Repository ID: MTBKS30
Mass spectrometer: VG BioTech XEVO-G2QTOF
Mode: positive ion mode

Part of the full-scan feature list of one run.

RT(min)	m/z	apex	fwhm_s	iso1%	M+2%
5.71	708.363	7.8e2	1	33	-
5.71	569.227	7.1e2	1	-	-
5.71	453.257	4.2e2	1	-	-
5.71	708.373	1.2e3	3	21	-
5.71	486.258	9.5e2	4	-	-
5.71	265.161	5.0e2	1	-	-
5.71	1006.538	4.9e2	1	92	-
5.71	381.125	4.3e2	2	-	-
5.71	1171.455	8.1e2	1	-	-
5.71	535.243	6.5e2	1	-	-
5.71	1352.627	6.2e2	3	-	-
5.71	1351.645	5.6e2	3	-	-
5.72	452.254	8.1e2	2	-	-
5.72	784.421	6.2e2	2	57	-
5.72	531.192	6.0e2	1	-	-
5.72	784.407	7.8e2	1	45	15
5.72	1351.598	6.7e2	2	-	-
5.72	452.242	6.5e2	3	-	-
5.72	989.530	5.1e2	2	-	-
5.72	255.213	4.4e2	2	-	-
5.72	721.340	6.0e2	2	-	-
5.72	471.268	6.0e2	4	-	-
5.72	671.345	4.9e2	2	-	-
5.72	689.347	4.5e2	2	54	-
5.74	1054.516	5.7e2	2	-	-
5.74	265.158	4.6e2	2	-	-
5.75	442.287	5.5e2	1	-	-
5.75	623.183	5.8e2	3	-	-
5.75	550.238	4.7e2	2	-	-
5.75	281.151	4.2e2	1	-	-
5.75	1091.503	1.2e3	1	-	-
5.75	602.268	7.7e2	4	-	-
5.75	1187.488	4.6e2	2	-	-
5.75	1055.483	7.4e2	1	-	-
5.75	171.097	7.4e2	0	-	-
5.76	471.261	5.2e2	1	-	-
5.76	570.240	8.9e2	1	-	-
5.76	551.230	7.4e2	1	-	-
5.76	382.148	5.5e2	1	-	-
5.76	416.228	5.4e2	1	-	-
5.76	612.296	5.2e2	1	-	-
5.76	1092.504	4.1e2	1	-	-
5.76	397.219	4.4e2	1	-	-
5.76	570.219	1.0e3	1	-	-
5.77	623.203	5.8e2	1	-	-
5.77	1092.488	5.1e2	1	55	-
5.77	955.518	7.1e2	3	-	-
5.77	297.181	4.3e2	1	-	-
5.77	514.201	4.2e2	1	-	-
5.77	1017.496	1.2e3	1	69	-
5.77	1135.477	1.1e3	1	-	-
5.77	735.290	1.0e3	1	-	-
5.77	1037.461	9.1e2	1	-	-
5.77	973.509	6.6e2	1	-	-
5.78	1115.459	8.4e2	2	-	-
5.78	736.314	5.2e2	1	-	-
5.78	955.553	5.0e2	1	-	-
5.78	171.099	4.4e2	1	-	-
5.78	1170.976	5.7e2	1	-	-
5.78	397.211	5.4e2	1	-	-
5.78	1000.474	5.3e2	1	47	-
5.78	453.258	5.1e2	2	-	-
5.78	1404.605	4.2e2	1	-	-
5.78	471.279	6.0e2	1	-	-
5.78	1115.420	9.3e2	1	-	-
5.78	937.533	4.2e2	2	-	-
5.78	1453.614	4.0e2	1	-	-
5.78	1404.074	7.4e2	1	-	-
5.78	1462.092	5.5e2	1	108	-
5.78	1413.117	5.2e2	1	-	-
5.79	999.459	1.0e3	3	64	-
5.79	171.093	6.9e2	2	-	-
5.79	382.141	1.1e3	7	-	-
5.79	1413.592	6.9e2	1	-	-
5.79	534.207	6.0e2	1	-	-
5.79	363.129	4.0e2	2	-	-
5.79	983.381	4.0e2	1	-	-
5.79	937.521	1.0e3	1	59	21
5.79	1404.582	4.8e2	1	-	-
5.79	1452.594	4.4e2	1	-	-
5.79	1097.437	1.2e3	2	54	40
5.79	992.563	4.2e2	1	-	-
5.79	973.558	9.7e2	1	-	-
5.79	1135.412	7.7e2	1	-	-
5.79	1413.085	6.5e2	2	72	-
5.79	1097.389	6.2e2	1	55	-
5.79	109.065	4.2e2	4	-	-
5.80	919.513	5.9e2	3	-	-
5.80	1453.586	5.5e2	2	-	-
5.80	1395.078	4.2e2	3	-	-
5.80	171.089	6.6e2	1	-	-
5.80	1115.459	8.7e2	1	-	-
5.80	1074.515	8.4e2	3	-	-
5.80	1019.486	5.1e2	1	-	-
5.80	1404.622	5.1e2	1	-	-
5.80	991.539	7.4e2	1	-	-
5.80	937.494	6.7e2	0	-	-
5.80	1405.599	4.2e2	1	-	-
5.80	1169.972	1.3e3	1	-	-
5.80	107.086	7.6e2	4	-	-
5.80	1405.107	7.6e2	1	-	-
5.80	513.185	5.8e2	1	-	-
5.80	1412.625	5.0e2	2	-	-
5.80	1461.581	4.6e2	1	-	-
5.80	1414.099	4.3e2	2	-	-
5.81	265.159	1.1e3	9	-	-
5.81	974.531	1.1e3	2	-	-
5.81	1453.085	5.4e2	1	-	-
5.81	439.285	4.2e2	1	32	-
5.81	1155.461	4.1e2	2	-	-
5.81	126.099	1.1e3	7	-	-
5.81	955.532	9.3e2	1	-	-
5.81	471.267	8.9e2	3	-	-
5.81	513.201	8.9e2	1	-	-
5.81	937.514	9.3e2	0	-	-
5.81	1074.493	9.0e2	2	-	-
5.81	1404.111	7.0e2	1	134	-
5.81	1160.962	6.2e2	1	83	-
5.81	1098.444	4.2e2	1	-	-
5.81	1120.977	4.1e2	1	-	-
5.81	1154.463	9.5e2	3	-	-
5.81	1019.459	4.5e2	1	-	-
5.81	1098.418	6.7e2	1	-	-
5.81	452.268	5.0e2	1	-	-
5.81	991.563	4.9e2	1	-	-
5.81	965.369	4.6e2	2	-	-
5.81	302.183	4.4e2	1	-	-
5.81	1413.138	4.0e2	2	-	-
5.81	1463.076	4.0e2	1	64	-
5.81	1170.973	7.4e2	2	-	-
5.81	938.512	5.6e2	2	-	-
5.82	1169.952	1.1e3	1	-	-
5.82	1404.096	7.4e2	2	61	-
5.82	1161.977	4.5e2	3	-	-
5.82	1121.482	4.4e2	1	-	-
5.82	1413.106	6.6e2	2	-	-
5.82	1019.473	5.0e2	1	-	-
5.82	109.063	4.7e2	1	-	-
5.82	513.193	9.8e2	2	-	-
5.82	1462.071	4.8e2	2	-	-
5.82	1135.434	1.2e3	1	44	-
5.83	602.265	9.7e2	5	-	-
5.83	1055.520	9.2e2	1	-	-
5.83	736.319	8.6e2	3	-	-
5.83	1018.464	7.5e2	3	-	-
5.83	1160.448	4.3e2	2	-	-
5.83	974.558	6.1e2	2	-	-
5.83	1414.111	5.5e2	0	-	-
5.83	1154.441	5.5e2	3	-	-
5.83	471.255	4.8e2	1	-	-
5.83	1153.515	4.2e2	1	-	-
5.83	1462.106	4.1e2	0	-	-
5.83	955.519	8.2e2	1	74	-
5.83	471.273	6.7e2	1	-	-
5.83	1153.421	9.2e2	1	-	-
5.84	937.525	8.9e2	1	51	-
5.84	974.532	8.4e2	1	-	-
5.84	623.187	7.6e2	1	-	-
5.84	1037.502	5.8e2	1	-	-
5.84	1412.614	5.6e2	1	-	-
5.84	171.093	8.6e2	3	-	-
5.84	1092.487	7.6e2	1	-	-
5.84	1017.500	5.3e2	1	-	-
5.84	1093.531	4.6e2	2	-	-
5.84	1160.485	4.5e2	1	-	-
5.84	1135.455	1.3e3	2	-	-
5.84	735.333	7.0e2	1	-	-
5.84	1462.089	5.2e2	1	-	-
5.85	567.148	4.9e2	1	-	-
5.85	1462.560	4.1e2	2	70	-
5.85	125.060	5.0e2	2	-	-
5.85	302.182	4.3e2	3	-	-
5.85	319.191	1.0e3	3	-	-
5.85	623.204	6.4e2	1	40	-
5.85	1115.437	4.5e2	4	51	-
5.85	1403.598	4.3e2	2	-	-
5.85	1153.499	5.8e2	1	62	-
5.85	1017.466	1.1e3	1	-	-
5.85	532.327	6.9e2	2	-	-
5.85	1056.515	5.5e2	1	-	-
5.85	284.172	4.8e2	3	-	-
5.85	1404.123	4.5e2	1	-	-
5.85	1017.441	7.7e2	2	-	-
5.86	1037.481	1.0e3	2	28	-
5.86	151.077	8.1e2	1	-	-
5.86	1055.513	8.7e2	1	-	-
5.86	171.091	7.9e2	2	-	-
5.86	513.198	6.4e2	3	-	-
5.86	1413.093	6.3e2	1	-	-
5.86	991.545	6.2e2	3	-	-
5.86	1074.538	6.0e2	1	-	-
5.86	95.086	5.2e2	7	-	-
5.86	1115.424	4.0e2	1	-	-
5.86	1135.442	1.3e3	1	-	-
5.86	630.291	5.8e2	1	-	-
5.86	1170.944	4.9e2	2	-	-
5.86	1160.957	4.2e2	1	-	-
5.86	623.193	7.3e2	1	-	-
5.86	974.536	6.9e2	2	-	-
5.86	983.380	4.3e2	1	-	-
